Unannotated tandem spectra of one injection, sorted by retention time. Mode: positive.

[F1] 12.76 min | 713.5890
491.3695 / 53
617.4230 / 17
664.5381 / 65
679.5621 / 16
713.5984 / 100

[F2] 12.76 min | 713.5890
57.0686 / 85
83.0841 / 71
223.1497 / 28
318.2721 / 100
698.5717 / 63
713.5840 / 46

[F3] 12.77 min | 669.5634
91.0532 / 57
640.5173 / 6
651.4524 / 4
669.5624 / 100

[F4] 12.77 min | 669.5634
328.2038 / 9
506.4539 / 19
624.4642 / 5
669.5635 / 100

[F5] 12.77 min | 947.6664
281.1003 / 72
549.4956 / 20
607.4053 / 20
626.5993 / 56
640.6224 / 48
765.5879 / 44
835.5316 / 39
892.6141 / 18
933.6393 / 100

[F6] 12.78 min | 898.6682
165.1256 / 39
311.1613 / 85
454.3885 / 44
594.3835 / 31
605.4160 / 28
617.5008 / 70
632.5018 / 30
652.4298 / 58
660.4438 / 77
727.5403 / 41
731.5389 / 43
756.5898 / 24
775.5419 / 100
831.5895 / 12
863.6571 / 74
865.6507 / 17
881.6060 / 42
898.6652 / 41

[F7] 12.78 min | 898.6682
71.0487 / 65
308.1893 / 12
328.2677 / 26
400.3033 / 12
527.3788 / 18
562.5156 / 13
584.2659 / 30
604.5389 / 12
645.4268 / 37
671.3995 / 18
687.5486 / 23
716.4940 / 43
742.5942 / 39
799.5662 / 70
821.6478 / 12
825.5875 / 33
827.5876 / 100
838.5349 / 25

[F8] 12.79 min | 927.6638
225.1463 / 80
249.1076 / 20
630.4778 / 12
641.5383 / 100
741.5635 / 27
814.5908 / 19
892.6452 / 18
896.6260 / 17
911.6617 / 89

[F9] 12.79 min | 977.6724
421.2238 / 45
621.3926 / 11
656.6157 / 61
661.4933 / 18
726.5286 / 59
849.6296 / 27
891.6177 / 13
941.4133 / 30
943.6373 / 49
948.5833 / 15
963.6483 / 20
977.6601 / 100

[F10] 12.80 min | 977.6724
97.0571 / 66
111.1142 / 29
133.0626 / 70
212.2071 / 82
222.2176 / 100
247.1317 / 28
311.2607 / 58
325.1586 / 28
337.1606 / 59
343.1124 / 47
414.1583 / 45
431.2168 / 34
435.2332 / 66
523.4722 / 29
695.4243 / 31
721.4344 / 30
748.5635 / 31
944.6723 / 64

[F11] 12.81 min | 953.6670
591.4987 / 48
599.4831 / 33
649.4514 / 100
696.4606 / 60
698.5773 / 94
744.4904 / 53
752.5812 / 66
874.6393 / 64
921.6252 / 65

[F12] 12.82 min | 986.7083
314.1813 / 9
337.1704 / 4
547.2259 / 20
575.2722 / 4
715.4749 / 9
720.5401 / 5
775.5970 / 11
784.5783 / 5
792.5359 / 6
794.5028 / 9
809.6097 / 5
828.6075 / 12
831.5991 / 8
857.5927 / 3
885.5986 / 1
900.6157 / 2
986.7092 / 100

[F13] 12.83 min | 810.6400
239.0859 / 63
317.2118 / 8
523.4757 / 23
550.4815 / 6
576.4641 / 50
591.4695 / 25
593.4996 / 9
620.4841 / 17
632.5480 / 20
667.5228 / 12
676.5117 / 33
778.6138 / 75
779.6303 / 29
780.6267 / 65
810.6471 / 100

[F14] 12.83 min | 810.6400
72.0779 / 59
95.0840 / 100
217.1233 / 43
265.1086 / 47
315.1768 / 49
385.2674 / 20
543.2607 / 19
548.4700 / 44
576.4485 / 59
577.4597 / 97
583.3931 / 20
590.4688 / 82
604.4962 / 39
605.5128 / 24
619.5663 / 44
621.5313 / 35
677.5616 / 31
810.6494 / 71

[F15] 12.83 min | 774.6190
85.1002 / 22
481.3823 / 11
533.3889 / 5
589.4581 / 24
598.4794 / 2
612.5793 / 19
620.3969 / 4
744.5757 / 2
774.6202 / 100

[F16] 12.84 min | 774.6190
97.0654 / 15
109.0990 / 13
310.1984 / 28
407.1958 / 25
499.3265 / 23
507.8831 / 7
563.4809 / 12
573.4807 / 2
602.5498 / 6
616.4908 / 9
672.5327 / 5
674.5350 / 9
681.8027 / 4
713.5840 / 9
729.5429 / 11
743.5917 / 12
772.6367 / 1
774.6180 / 100

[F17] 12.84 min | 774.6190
488.3093 / 3
532.3710 / 14
687.5484 / 14
744.6132 / 2
774.6221 / 100

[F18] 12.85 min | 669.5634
109.0659 / 14
372.0992 / 10
377.2673 / 14
400.2805 / 18
669.5602 / 100

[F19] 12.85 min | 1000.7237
152.0699 / 20
152.0943 / 2
167.1404 / 13
545.4465 / 7
586.5132 / 14
645.4304 / 7
732.5091 / 10
787.5156 / 5
828.5286 / 14
843.5767 / 4
856.6135 / 9
900.6575 / 3
903.6050 / 10
944.6813 / 15
969.6766 / 5
1000.7218 / 100

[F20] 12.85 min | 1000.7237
67.0529 / 23
292.2330 / 26
311.2012 / 11
364.2594 / 7
390.1961 / 12
479.3206 / 6
702.5245 / 8
715.5549 / 10
731.5405 / 14
801.5135 / 16
924.6664 / 11
930.6965 / 9
933.6234 / 10
954.5971 / 11
967.6761 / 8
970.6620 / 6
986.7293 / 14
1000.7233 / 100

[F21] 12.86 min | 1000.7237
71.0843 / 30
123.0779 / 52
219.0943 / 34
253.1004 / 28
264.1301 / 24
331.1109 / 29
370.1706 / 48
419.1606 / 24
425.1866 / 29
437.2053 / 38
559.3870 / 40
559.4791 / 38
599.4948 / 30
623.4014 / 28
645.4333 / 24
840.6520 / 98
841.6542 / 100
1000.7190 / 63

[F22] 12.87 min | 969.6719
69.0683 / 53
333.2355 / 17
405.1528 / 29
430.3249 / 29
437.2572 / 14
479.3811 / 23
524.4723 / 32
634.3515 / 44
637.4336 / 13
733.4294 / 44
755.5554 / 78
767.5698 / 21
880.5287 / 26
883.6055 / 33
887.6169 / 22
935.6514 / 18
952.6475 / 48
969.6824 / 100

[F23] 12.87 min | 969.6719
121.1015 / 54
309.0904 / 21
354.1661 / 44
428.2776 / 49
435.1685 / 33
521.4503 / 36
523.4596 / 100
549.4667 / 24
590.4412 / 40
658.4366 / 27
695.4070 / 22
704.5115 / 56
796.5731 / 71
908.2366 / 22
936.6430 / 24
951.6609 / 46
952.6767 / 43
953.6972 / 42

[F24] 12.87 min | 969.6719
84.0886 / 81
97.0635 / 85
239.0865 / 47
331.1836 / 68
394.1827 / 61
404.3291 / 47
434.2099 / 58
487.2273 / 46
574.3469 / 58
628.4725 / 49
643.4843 / 65
670.4711 / 96
715.4811 / 68
826.6390 / 58
853.5736 / 42
911.6292 / 59
927.7122 / 48
969.6645 / 100

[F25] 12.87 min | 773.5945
505.7553 / 24
572.4185 / 100
577.5051 / 26
593.3680 / 16
639.4267 / 21
745.5790 / 32
756.5427 / 43

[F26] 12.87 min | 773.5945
97.1016 / 38
109.0993 / 26
111.1151 / 56
184.0580 / 34
184.0749 / 58
226.0662 / 100
227.0853 / 31
253.1058 / 80
421.2518 / 12
425.2859 / 65
493.3087 / 8
517.3030 / 75
579.4800 / 26
675.5215 / 40
687.4868 / 41
691.4719 / 70
742.6048 / 19
773.6042 / 26

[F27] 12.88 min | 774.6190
412.3102 / 31
421.4510 / 3
444.9220 / 4
476.3661 / 17
774.6172 / 100

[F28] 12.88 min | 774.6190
143.0866 / 32
213.0718 / 39
240.0820 / 71
313.2697 / 12
397.3240 / 40
463.3186 / 31
517.3133 / 15
521.2994 / 13
534.4429 / 21
616.4916 / 34
618.5128 / 15
628.4845 / 19
674.5350 / 34
699.5527 / 29
728.2995 / 11
742.5917 / 36
743.5992 / 16
774.6187 / 100

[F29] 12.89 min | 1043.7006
224.0963 / 79
387.1452 / 44
481.1709 / 24
520.2690 / 42
530.1199 / 7
598.3463 / 35
730.5587 / 54
736.5291 / 53
770.5609 / 13
814.5624 / 100
833.7145 / 21
941.6182 / 20
971.6728 / 36

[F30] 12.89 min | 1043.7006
141.0883 / 77
143.1395 / 87
247.2356 / 46
249.0707 / 82
267.1497 / 100
293.1292 / 56
307.1301 / 68
381.1473 / 46
435.2329 / 86
448.2314 / 47
467.1833 / 50
469.2044 / 48
495.2506 / 58
565.5090 / 46
607.4078 / 77
640.5349 / 45
829.5661 / 44
958.6492 / 45

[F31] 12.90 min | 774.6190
257.1802 / 8
558.4852 / 12
689.5469 / 8
713.5329 / 12
742.5864 / 6
746.4445 / 2
774.6155 / 100

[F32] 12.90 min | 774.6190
71.0843 / 26
184.0691 / 14
226.0718 / 8
251.0862 / 20
253.1055 / 14
254.1118 / 13
268.0769 / 5
491.4241 / 5
547.3579 / 15
563.4803 / 7
579.4664 / 9
593.4489 / 10
676.5472 / 8
686.4973 / 11
702.5917 / 19
743.6102 / 6
744.5758 / 6
774.6194 / 100

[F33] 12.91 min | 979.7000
551.5110 / 38
715.4998 / 56
725.5169 / 51
749.6023 / 81
881.6568 / 49
911.6965 / 81
924.2433 / 31
935.5845 / 100

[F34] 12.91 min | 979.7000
109.0633 / 100
154.1293 / 28
249.0176 / 25
254.0155 / 63
377.1126 / 34
398.1835 / 48
402.1252 / 50
408.2158 / 36
491.3336 / 51
585.4095 / 26
619.5474 / 84
641.5125 / 41
679.4268 / 25
765.4495 / 34
790.5716 / 45
885.6207 / 33
905.6808 / 25
965.6839 / 27

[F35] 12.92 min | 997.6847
515.3267 / 84
569.4434 / 23
618.4698 / 82
713.4466 / 82
762.8555 / 21
783.5619 / 100
798.5833 / 25
808.5519 / 14
921.6457 / 81
924.6161 / 55
939.6575 / 85
959.6823 / 14

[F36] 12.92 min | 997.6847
99.1144 / 99
143.0834 / 65
319.1837 / 42
349.1608 / 58
524.4688 / 66
550.3174 / 65
651.3711 / 29
673.5429 / 52
715.5554 / 33
755.5784 / 30
784.6124 / 42
922.6185 / 51
941.6612 / 32
962.7050 / 32
963.7016 / 33
964.6227 / 23
983.6147 / 21
997.6788 / 100

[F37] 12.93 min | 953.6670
297.1050 / 37
533.3734 / 100
700.8788 / 22
727.5494 / 18
895.6478 / 48
917.6844 / 55
953.6628 / 83

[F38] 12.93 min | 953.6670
81.0713 / 37
149.0542 / 69
175.0734 / 100
204.1099 / 79
207.1330 / 55
301.1423 / 45
301.1799 / 50
357.1328 / 77
369.2001 / 68
405.2575 / 70
418.1837 / 45
421.2520 / 53
432.1569 / 41
461.2468 / 37
617.5034 / 61
673.3894 / 51
737.5109 / 62
953.6710 / 63

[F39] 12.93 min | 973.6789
81.0704 / 49
83.0482 / 82
279.1710 / 43
356.1767 / 83
447.3008 / 49
531.4646 / 57
543.3295 / 49
586.3441 / 100
651.3422 / 32
771.5432 / 42
802.5708 / 30
828.6004 / 47
873.6360 / 36
898.6647 / 70
938.6561 / 36
939.6732 / 56
940.6830 / 36
973.6868 / 62

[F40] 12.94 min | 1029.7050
274.1581 / 25
363.2806 / 100
401.2010 / 68
435.2435 / 39
507.1963 / 92
603.4634 / 35
658.3962 / 19
703.4600 / 15
743.5424 / 19
855.6003 / 23
875.6172 / 19
899.7573 / 78
929.6284 / 64
931.4660 / 6
960.6013 / 10
973.6010 / 48
997.6859 / 4
999.7055 / 9

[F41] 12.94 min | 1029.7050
69.0347 / 100
220.0981 / 34
263.1682 / 37
301.1439 / 94
305.1066 / 23
363.2078 / 43
493.2372 / 26
605.4737 / 24
649.4319 / 35
769.5877 / 25
787.5652 / 43
887.2442 / 21
913.6465 / 45
928.6010 / 27
954.6744 / 23
958.7249 / 29
983.6394 / 32
1029.7173 / 98

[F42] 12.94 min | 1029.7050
71.0864 / 86
181.0442 / 100
233.0725 / 47
263.0871 / 61
278.0974 / 42
313.1345 / 59
319.1467 / 70
385.2039 / 34
416.1751 / 66
425.1941 / 43
443.2055 / 31
481.3083 / 33
529.3506 / 59
539.3671 / 34
564.3550 / 34
776.4637 / 75
826.6457 / 49
950.6876 / 43

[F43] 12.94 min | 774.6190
229.1911 / 32
505.3476 / 17
543.4034 / 12
658.5296 / 14
688.5423 / 27
689.4847 / 25
702.5637 / 6
730.5894 / 3
774.6210 / 100

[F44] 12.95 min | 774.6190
69.0707 / 14
81.0701 / 100
95.0871 / 11
105.0682 / 56
105.0893 / 3
129.0528 / 32
161.0630 / 36
184.0677 / 21
253.1048 / 26
255.1212 / 14
282.2428 / 14
406.3232 / 7
406.9608 / 3
447.2786 / 6
521.3396 / 34
534.4475 / 19
647.5366 / 25
742.5967 / 22

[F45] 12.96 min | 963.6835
237.1734 / 45
281.1352 / 11
497.2820 / 23
535.5096 / 17
537.4873 / 16
635.4187 / 18
656.6152 / 13
657.6208 / 25
715.5827 / 10
744.5222 / 27
777.5284 / 10
859.6607 / 3
883.4704 / 36
895.5863 / 26
919.6219 / 9
963.6802 / 100

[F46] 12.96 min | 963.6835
137.0495 / 75
213.0754 / 51
300.2885 / 44
365.1898 / 52
392.2441 / 57
421.2946 / 38
423.1557 / 100
519.3540 / 67
549.4802 / 45
623.3514 / 45
681.4390 / 78
709.4286 / 40
845.5973 / 67
861.6478 / 46
896.6659 / 53
905.6425 / 34
917.6683 / 45
963.6951 / 86

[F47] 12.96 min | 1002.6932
463.3079 / 16
521.2439 / 7
608.4010 / 6
704.4380 / 14
731.4351 / 7
734.5586 / 8
788.5690 / 9
834.6177 / 6
900.6286 / 24
918.5898 / 9
920.5898 / 3
936.6196 / 23
965.5462 / 3
971.7336 / 13
1002.6866 / 100

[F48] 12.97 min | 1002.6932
177.0870 / 100
278.1019 / 53
364.1380 / 71
431.2047 / 48
483.2550 / 54
548.4439 / 57
565.2983 / 40
587.3518 / 37
661.3860 / 36
685.4662 / 85
749.4455 / 35
766.5734 / 56
785.6022 / 41
883.6349 / 35
928.6735 / 65
957.8105 / 37
970.6404 / 44
984.7094 / 50

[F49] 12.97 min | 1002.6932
111.0777 / 100
149.0570 / 76
365.1965 / 49
379.1660 / 68
383.2193 / 51
403.1704 / 58
405.2243 / 45
429.1890 / 37
467.2187 / 75
476.3505 / 39
548.3645 / 38
577.3658 / 41
721.3792 / 43
748.4499 / 58
789.5352 / 72
905.7186 / 44
967.6454 / 47
968.7260 / 44

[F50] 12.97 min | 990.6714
185.0948 / 32
335.2513 / 61
450.3302 / 41
550.3446 / 92
588.4945 / 65
701.5229 / 39
721.5235 / 47
734.4584 / 59
751.5525 / 57
763.5552 / 35
774.5861 / 100
785.5778 / 83
813.5995 / 55
846.5677 / 54
893.5430 / 52
911.6642 / 36
950.6502 / 35
954.6725 / 36

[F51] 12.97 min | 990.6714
117.0536 / 78
210.1444 / 66
277.2104 / 34
367.1676 / 40
407.2772 / 39
415.2050 / 60
419.2010 / 100
431.1891 / 50
478.3254 / 36
519.3660 / 32
585.3666 / 37
621.3942 / 34
671.5248 / 42
685.3818 / 70
720.4715 / 42
862.6631 / 34
898.7073 / 46
944.6490 / 33

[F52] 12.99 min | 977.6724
283.2648 / 45
443.3889 / 36
450.3230 / 36
491.3323 / 50
499.3751 / 8
521.4517 / 67
532.6718 / 77
565.2552 / 33
577.3891 / 26
807.5945 / 43
873.6455 / 49
875.6275 / 21
906.6116 / 7
907.6136 / 17
949.6326 / 12
963.6802 / 14
977.6734 / 100

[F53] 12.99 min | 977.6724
314.2705 / 85
397.2274 / 45
429.1871 / 46
431.3189 / 29
538.4941 / 42
549.4712 / 18
620.4548 / 59
667.5582 / 24
729.5240 / 30
738.5270 / 100
749.8572 / 19
797.5594 / 24
875.6177 / 23
885.6643 / 54
904.6458 / 18
933.5769 / 34
941.7284 / 17
947.6353 / 35

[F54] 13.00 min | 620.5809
85.1038 / 15
89.0596 / 23
133.0847 / 11
177.1096 / 8
195.1202 / 17
239.1461 / 100
240.1473 / 11
503.3668 / 8
620.5763 / 15

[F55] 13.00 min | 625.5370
71.0836 / 4
197.2254 / 26
565.3660 / 6
608.5505 / 11
625.5356 / 100

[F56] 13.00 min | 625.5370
429.3004 / 6
592.5891 / 14
625.5369 / 100

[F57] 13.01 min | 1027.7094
521.4503 / 10
575.3871 / 8
692.5139 / 15
701.4050 / 7
704.5267 / 8
729.4288 / 6
771.4497 / 29
797.6017 / 9
802.5350 / 21
814.5808 / 20
971.6693 / 11
1011.6789 / 15
1027.7241 / 100

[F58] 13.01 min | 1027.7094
236.0918 / 39
277.1063 / 40
331.1514 / 66
336.1469 / 38
363.1722 / 43
386.2979 / 36
454.1734 / 39
495.1769 / 76
531.4341 / 43
543.3566 / 43
685.3815 / 38
701.4490 / 30
756.5726 / 100
898.6891 / 65
900.6209 / 31
911.6227 / 32
928.6481 / 38
953.6404 / 74

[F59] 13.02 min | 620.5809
133.0861 / 47
239.1474 / 100
241.4127 / 5
620.5825 / 14

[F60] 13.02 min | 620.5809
79.0551 / 21
89.0593 / 100
133.0843 / 41
258.2003 / 10
573.9135 / 5

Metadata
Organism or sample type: Tunicata
Instrument: 6545 Q-TOF LC/MS
Preparation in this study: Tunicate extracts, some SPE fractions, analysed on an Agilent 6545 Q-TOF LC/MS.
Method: Agilent 6545 Q-TOF LC/MS
Material: tunicate
Title: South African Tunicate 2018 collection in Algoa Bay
